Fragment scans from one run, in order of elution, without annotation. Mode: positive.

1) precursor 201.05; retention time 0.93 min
108.046 100
168.104 51
88.078 40
80.051 13
67.056 13
81.072 12
175.034 12
80.977 11
169.101 10
137.966 8
55.056 8
57.071 8
57.012 6

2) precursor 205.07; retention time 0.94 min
149.025 100
85.030 32
57.071 19
121.030 9
150.028 7
113.879 6
81.072 5
84.046 5
81.035 4
93.072 4
129.121 4
138.057 4

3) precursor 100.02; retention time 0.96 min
69.035 100
83.087 87
55.056 82
58.067 48
81.071 23
83.051 20
53.040 11
70.038 9
59.051 8
71.051 6
59.070 4
82.075 4
56.931 3

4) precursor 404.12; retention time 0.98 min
149.047 100
151.026 62
150.046 39
361.245 31
360.240 30
151.043 23
152.026 18
153.023 14
167.058 11
362.245 10
89.976 5
169.036 4
113.874 3
72.881 3
73.922 2
65.982 2

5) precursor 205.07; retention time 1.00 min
149.025 100
85.030 27
57.071 16
121.030 7
144.905 4
138.057 4
62.890 3
55.059 3
131.834 3
52.898 3

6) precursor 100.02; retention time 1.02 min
69.035 100
83.087 99
55.056 91
58.067 56
81.072 28
83.051 18
71.051 15
59.051 13
53.040 8
79.056 5
70.039 4
89.977 3
57.035 3
82.075 3
58.030 3

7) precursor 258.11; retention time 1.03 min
104.109 100
57.071 27
229.005 12
95.088 9
229.222 9
71.087 8
83.087 8
89.061 8
125.002 8
225.047 8
113.878 8
76.041 7
93.064 7
60.082 7
103.077 7
161.903 6
100.983 5

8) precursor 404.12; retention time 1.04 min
149.047 100
151.026 62
361.243 41
150.047 30
360.242 25
152.026 22
151.044 18
362.241 14
167.058 12
169.037 7
153.023 6
168.059 3
196.113 3
72.879 3
73.048 2
91.977 2
50.064 2

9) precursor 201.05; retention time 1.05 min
108.046 100
168.104 38
88.077 33
102.093 27
175.035 14
80.051 13
98.986 12
74.062 10
89.976 10
57.072 9
55.056 9
169.099 7
72.879 7
197.165 7
69.071 7
105.884 6
81.071 6
80.929 6
53.991 5

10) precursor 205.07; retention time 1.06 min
149.025 100
85.030 38
57.071 17
121.030 7
65.040 7
150.028 6
113.874 5
205.071 5
87.104 3
60.082 3
60.046 3

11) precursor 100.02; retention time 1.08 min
83.087 100
69.035 92
55.056 83
58.067 55
81.071 33
71.051 22
83.051 14
53.040 8
70.038 7
59.051 7
79.056 6
80.912 4
72.880 4
82.075 3
89.977 3
72.078 3
50.067 3

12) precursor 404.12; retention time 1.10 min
149.047 100
151.026 47
361.244 35
150.047 24
360.241 22
152.027 12
151.044 12
362.241 11
167.058 10
169.037 5
153.023 4
280.053 3
365.861 2
213.175 2
72.881 2
113.865 2

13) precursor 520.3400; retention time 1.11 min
73.049 100
149.047 82
75.028 40
184.076 35
281.055 31
299.064 29
104.109 28
225.046 26
86.098 13
223.067 12
282.055 12
167.058 11
91.059 10
455.491 10
125.002 9
209.015 9
267.003 8
113.873 8
360.240 7
150.047 7
221.088 7
247.773 7

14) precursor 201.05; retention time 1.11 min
108.046 100
168.105 15
80.051 11
88.077 10
72.880 10
169.099 9
137.966 9
102.093 8
81.006 7
81.000 6
57.071 6
55.056 6
89.976 5

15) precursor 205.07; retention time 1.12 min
149.025 100
85.030 25
121.030 15
57.071 15
89.976 6
138.057 4
81.035 4
60.046 4
113.879 3
143.861 3
73.900 3
107.087 3
65.040 3
59.992 3
108.124 3

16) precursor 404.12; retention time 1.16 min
149.047 100
151.026 62
360.242 33
361.243 30
150.046 28
152.027 16
151.044 14
167.058 13
169.037 11
153.023 6
362.244 4
72.881 3
250.768 3
270.088 3
89.978 3
127.947 3
110.912 3
130.138 3
64.980 2

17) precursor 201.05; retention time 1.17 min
108.046 100
168.105 14
80.051 14
175.035 10
88.077 10
81.071 8
67.056 8
137.966 8
55.056 7
113.880 7
57.072 6
147.961 6
99.920 6
90.042 6
127.949 5
52.047 5

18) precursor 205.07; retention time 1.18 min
149.025 100
85.030 35
57.071 17
121.030 6
81.035 4
164.151 4
150.029 4
183.079 4
159.948 4
113.877 3
203.023 3
60.082 3
65.040 3

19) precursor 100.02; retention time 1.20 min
83.087 100
69.035 86
55.056 80
58.067 43
81.072 21
70.039 13
71.051 9
53.040 8
83.051 7
79.056 6
81.035 5
59.051 4
80.916 3
55.019 3

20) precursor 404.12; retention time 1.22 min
149.047 100
361.244 51
151.026 45
360.242 37
150.047 27
151.044 16
167.058 9
362.241 7
298.940 5
345.397 5
169.038 5
79.872 4
81.111 4
89.976 4
119.000 4
72.878 4

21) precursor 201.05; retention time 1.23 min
108.046 100
168.105 19
88.077 18
80.051 9
98.986 9
57.071 8
55.056 7
93.059 7
102.093 6
113.874 5
175.036 5
74.062 5
67.056 4
137.966 4
127.017 4
89.977 4
95.087 4
124.104 4
98.895 3

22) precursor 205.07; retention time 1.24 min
149.025 100
85.030 44
57.071 21
121.030 17
93.071 4
86.034 4
65.040 4
131.003 4
84.046 4
141.818 4
89.976 4
95.087 3

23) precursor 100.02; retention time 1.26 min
83.087 100
69.035 87
55.056 78
58.067 49
81.072 37
83.051 19
71.051 15
55.019 7
53.040 7
59.051 6
82.075 4
70.038 4
89.972 3
58.030 3
76.037 3
79.056 3

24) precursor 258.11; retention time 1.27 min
57.071 100
89.062 48
104.109 46
71.087 32
103.077 29
69.072 27
55.056 27
67.056 16
95.087 11
81.072 11
85.103 9
83.087 7
125.002 6
229.004 5
76.041 5
58.075 5
75.028 5
117.093 5
93.072 5
53.004 4
72.090 4
80.894 4

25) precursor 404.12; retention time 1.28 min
149.047 100
151.026 46
360.242 40
150.047 34
361.243 32
151.044 19
362.242 15
167.058 14
152.026 14
153.023 12
169.038 4
75.028 3
148.014 3
141.026 3
89.976 3
260.234 3
113.878 3
212.842 3

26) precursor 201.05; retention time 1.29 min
108.046 100
80.051 24
88.078 13
98.986 11
56.966 6
95.088 5
168.104 5
131.004 5
67.056 5
93.059 5
57.071 5
69.071 4
169.098 4
102.093 4
114.950 3
156.083 3
137.966 3
175.035 3
81.072 3
89.043 3
76.054 3
76.030 3

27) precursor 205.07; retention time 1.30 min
149.025 100
85.030 38
57.071 17
56.966 11
121.030 5
81.035 4
60.082 3
136.064 3
131.004 3
195.911 3
113.879 3
89.974 3

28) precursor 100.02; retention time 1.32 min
83.087 100
55.056 89
69.035 85
58.067 51
81.072 32
83.051 25
71.051 17
53.040 7
89.974 5
70.038 5
59.051 4
56.966 4
59.070 3
57.035 3
72.880 3
78.914 3

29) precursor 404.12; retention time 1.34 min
149.047 100
151.026 55
361.243 30
150.047 25
360.241 23
151.043 18
167.058 13
362.242 12
152.026 12
169.037 10
153.023 10
75.028 3
113.877 3
384.024 2

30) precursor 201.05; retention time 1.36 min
108.046 100
56.966 33
131.004 20
80.051 19
57.072 13
95.087 10
149.014 9
67.056 8
81.071 8
88.077 8
69.071 6
184.078 6
156.083 4
93.059 4
98.986 4
168.104 3
169.099 3
55.056 3
98.977 3
137.966 3
102.093 3
71.087 3

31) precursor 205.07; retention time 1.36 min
149.025 100
56.966 59
85.030 49
131.004 41
57.072 23
149.014 17
95.087 14
67.056 13
121.030 11
65.040 7
81.072 6
60.082 5
81.036 4
112.993 4
150.029 4
113.879 4
150.989 3
89.976 3
87.013 3
60.046 3
72.883 3
55.056 3

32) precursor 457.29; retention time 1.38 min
75.028 100
56.966 55
295.198 41
313.207 27
93.039 15
89.043 14
276.043 11
149.047 10
455.517 9
57.071 9
260.009 8
163.063 8
89.978 8
258.030 8
387.978 8
72.882 7
68.962 7
71.087 6

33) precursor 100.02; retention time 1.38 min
69.035 100
83.087 89
55.056 85
58.067 60
56.966 48
81.072 28
83.051 19
86.994 17
71.051 15
53.040 9
70.038 8
79.056 7
59.051 6
68.984 5
70.982 4
82.075 4
53.004 3
54.035 3
57.035 3
80.908 3
71.014 2

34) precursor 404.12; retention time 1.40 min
149.047 100
151.026 84
361.243 39
150.047 33
360.239 25
151.044 20
152.026 18
75.028 14
362.242 13
153.023 6
167.057 6
169.037 5
89.976 4
193.885 4
168.057 3
339.809 3
57.071 3
136.971 3
72.880 3
117.928 3

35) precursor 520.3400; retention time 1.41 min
75.028 100
149.047 49
56.966 35
73.049 26
295.200 23
151.026 21
225.046 20
93.038 16
130.986 14
184.076 13
360.241 13
223.067 12
175.012 8
57.071 7
117.075 7
86.098 7
455.521 6
223.017 6
132.965 6
104.109 6
148.995 5
281.053 5

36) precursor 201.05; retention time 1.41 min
108.046 100
56.966 77
131.003 60
80.051 21
95.087 21
149.014 20
57.071 18
81.072 17
84.961 16
67.056 15
98.977 11
112.993 11
109.103 9
69.072 9
71.087 8
156.082 7
93.059 6
83.087 6
88.077 5
168.103 5
55.056 4
184.078 3

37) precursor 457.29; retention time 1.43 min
75.028 100
56.966 45
295.198 20
93.038 15
260.011 13
117.075 12
73.049 10
258.032 10
276.043 10
313.210 9
84.962 8
328.271 7
374.100 5
158.930 4
231.980 3
214.921 3
240.167 3
304.237 3
415.245 3
296.201 3
306.049 3
130.935 2

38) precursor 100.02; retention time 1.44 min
56.966 100
69.035 48
83.087 42
55.056 37
58.067 23
81.072 15
83.051 13
70.982 8
71.051 8
70.039 5
53.040 5
59.051 3
60.959 3
86.994 3
79.056 3
59.932 2
57.936 2

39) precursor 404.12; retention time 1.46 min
149.047 100
151.026 57
360.240 30
150.047 29
361.242 26
152.026 17
167.058 14
151.044 13
75.028 12
362.243 10
169.036 3
89.975 3
367.037 3
369.436 3
170.037 3
113.872 3
274.784 3
109.942 2

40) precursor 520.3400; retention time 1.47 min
75.028 100
56.966 46
149.047 27
73.048 21
225.046 18
151.026 16
148.996 13
175.012 13
93.038 12
184.076 11
295.198 11
130.985 10
214.921 10
223.066 9
84.961 9
57.071 6
209.015 6
117.075 6
223.016 5
104.109 5
240.167 5
158.930 5

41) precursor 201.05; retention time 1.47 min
108.046 100
56.966 33
80.051 20
131.003 16
95.087 5
93.059 5
67.056 4
184.078 4
156.083 4
81.071 4
84.961 3
112.993 3
57.071 3
149.014 3
75.028 2
109.049 2
98.977 2

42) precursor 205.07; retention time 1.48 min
56.966 100
149.025 65
84.961 44
85.030 36
131.003 34
67.056 29
81.072 25
57.072 24
95.087 21
149.014 15
98.977 12
79.056 8
109.103 8
145.020 5
159.035 5
69.072 4
173.051 4
127.008 4
140.954 4
129.024 3
60.082 3
83.087 3

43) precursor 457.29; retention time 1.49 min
75.028 100
56.966 40
93.038 19
260.010 14
295.197 13
258.032 12
276.041 10
117.075 10
73.048 10
84.961 8
158.930 7
149.047 7
328.271 6
374.100 6
76.027 5
425.157 3
313.209 2
240.167 2
334.082 2
256.900 2
278.021 2
214.920 2

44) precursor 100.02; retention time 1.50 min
56.966 100
69.035 60
55.056 45
83.087 35
58.067 28
81.072 21
71.051 14
70.982 9
83.051 8
53.040 8
79.056 8
59.051 6
60.959 3
70.039 3
57.035 2
59.070 2

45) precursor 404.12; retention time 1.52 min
149.047 100
151.026 60
150.047 41
361.242 40
151.043 26
360.241 21
152.026 21
362.243 16
153.023 7
169.037 7
75.028 6
167.057 5
73.048 5
166.074 4
262.933 3
169.957 3

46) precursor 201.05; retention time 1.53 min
108.046 100
56.966 29
80.051 20
131.003 11
67.056 10
156.083 5
89.974 5
84.961 4
95.088 4
113.873 4
81.071 4
57.071 4
72.879 3
88.077 3
75.028 3
55.921 3
147.052 3
80.115 2
54.030 2

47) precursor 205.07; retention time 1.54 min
56.966 100
149.025 94
84.961 48
85.030 36
57.072 35
81.072 27
67.056 26
131.003 25
95.087 20
98.977 14
79.056 10
121.030 9
93.072 5
109.103 5
71.087 5
70.982 4
60.082 4
140.954 4
199.067 4
141.961 4
113.876 4
145.019 3

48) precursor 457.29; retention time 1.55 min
75.028 100
56.966 32
258.031 17
276.043 13
117.075 12
93.038 12
295.198 12
260.012 9
328.270 9
73.049 9
84.961 4
149.047 4
158.928 3
313.209 3
374.099 3
425.158 3
57.071 3
315.181 3
286.223 3
112.993 3
89.978 2
76.027 2

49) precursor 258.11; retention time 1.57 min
84.961 100
56.966 13
57.071 10
216.952 8
217.078 6
198.943 6
104.109 5
194.897 3
196.894 3
55.056 3
89.061 3
69.072 3
240.883 2
71.087 2

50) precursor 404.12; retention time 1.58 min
149.047 100
151.026 48
150.046 35
361.243 27
360.241 22
151.044 16
152.027 16
362.243 13
153.024 13
167.057 7
75.028 4
169.037 4
227.982 3
166.797 3
89.978 3
104.047 2

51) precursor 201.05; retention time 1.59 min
108.046 100
56.966 42
80.051 25
84.961 17
67.056 7
131.003 6
113.877 6
72.881 5
95.087 5
81.072 4
145.037 4
127.026 4
137.966 4
57.071 4
88.077 4
80.998 4
149.925 4
65.932 3

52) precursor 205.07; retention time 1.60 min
149.025 100
56.966 86
84.961 49
85.030 38
87.013 36
177.081 29
131.003 26
67.056 26
57.071 25
176.085 24
105.023 24
81.072 23
86.016 23
85.015 19
131.021 19
187.084 17
95.087 15
103.026 14
104.027 14
133.055 12
130.043 12
98.977 9

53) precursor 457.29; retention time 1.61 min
75.028 100
56.966 37
93.038 14
73.048 12
260.011 11
276.044 11
258.032 10
295.198 8
84.961 8
149.047 5
117.075 4
328.269 4
374.097 4
76.027 3
240.167 3
278.020 3
158.930 3
103.008 3
163.064 2
313.209 2
369.232 2
347.884 2

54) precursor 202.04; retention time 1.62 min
85.015 100
175.083 52
56.966 49
108.046 41
129.042 34
84.961 33
103.026 29
131.057 10
131.004 8
68.984 7
113.878 6
145.037 5
99.031 5
81.072 5
80.051 4
147.152 4
50.018 3

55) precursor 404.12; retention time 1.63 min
149.047 100
151.026 62
361.243 48
360.242 40
150.048 30
152.027 12
362.243 11
167.058 9
151.044 9
153.023 9
113.876 7
170.036 6
75.028 6

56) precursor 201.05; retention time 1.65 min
56.966 100
108.046 63
67.056 15
84.961 15
81.072 14
88.078 13
145.037 11
95.087 10
75.028 9
99.031 8
80.051 7
102.093 6
89.974 5
90.890 5
98.053 5
69.071 5
57.072 5

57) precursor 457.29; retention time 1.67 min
75.028 100
56.966 37
93.038 20
258.032 15
276.043 14
260.010 12
73.048 10
328.270 9
117.075 9
303.220 8
84.961 8
374.099 7
76.027 7
295.198 4
57.071 4
231.980 4
319.198 3
313.209 3
455.503 3
232.030 3
158.930 3
240.168 3

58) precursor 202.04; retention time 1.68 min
85.015 100
56.966 92
175.083 63
84.961 32
129.042 29
103.026 27
131.057 24
108.046 24
81.072 18
67.056 16
69.072 9
145.036 9
131.004 8
68.984 8
157.073 8
147.052 5
75.028 5
89.977 5
114.091 4
95.087 4
72.879 4

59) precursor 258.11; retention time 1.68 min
84.961 100
216.953 14
198.942 12
56.966 11
86.995 7
217.077 6
240.919 5
68.984 5
194.897 4
202.974 4
196.894 4
57.071 4
133.000 3
240.885 3
102.972 3
201.977 3
209.088 3
75.028 3

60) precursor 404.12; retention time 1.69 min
149.047 100
151.026 63
361.243 38
150.047 33
151.043 24
360.242 24
362.241 15
152.025 14
167.058 11
75.028 11
169.037 10
153.023 10
56.966 3
57.071 3
113.875 2
169.055 2
294.892 2
210.094 2
164.815 2

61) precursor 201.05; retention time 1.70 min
56.966 100
108.046 44
81.072 24
67.056 19
84.962 15
95.087 13
131.004 6
80.051 6
55.056 6
109.103 4
57.071 4
145.036 4
79.056 3
117.042 3
107.087 3
113.873 3
83.087 3
69.071 3
155.130 2
119.087 2
129.044 2
82.023 2

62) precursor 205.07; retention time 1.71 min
56.966 100
84.961 65
149.025 64
205.072 63
87.013 60
85.030 38
177.082 30
86.016 30
81.072 15
98.977 14
176.086 13
57.071 13
105.024 12
95.087 11
131.021 11
85.015 11
133.055 10
131.003 10
187.085 10
67.056 10
55.056 10
104.027 10

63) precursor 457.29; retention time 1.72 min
75.028 100
56.966 35
93.038 18
260.010 16
258.032 15
276.041 14
73.049 12
117.075 10
319.198 9
328.269 7
374.098 6
303.220 6
323.189 5
76.027 3
278.022 3
60.057 3
77.024 3
332.051 3
95.087 2
306.050 2
304.231 2
57.071 2

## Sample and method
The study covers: Bacteria, Fungi
Acquired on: Q Exactive Plus
Study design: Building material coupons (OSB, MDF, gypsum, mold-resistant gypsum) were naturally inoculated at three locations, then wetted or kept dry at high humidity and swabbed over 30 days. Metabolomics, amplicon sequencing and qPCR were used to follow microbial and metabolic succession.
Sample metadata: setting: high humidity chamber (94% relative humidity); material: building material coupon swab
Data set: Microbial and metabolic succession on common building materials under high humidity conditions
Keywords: metabolomics, built environment
Repository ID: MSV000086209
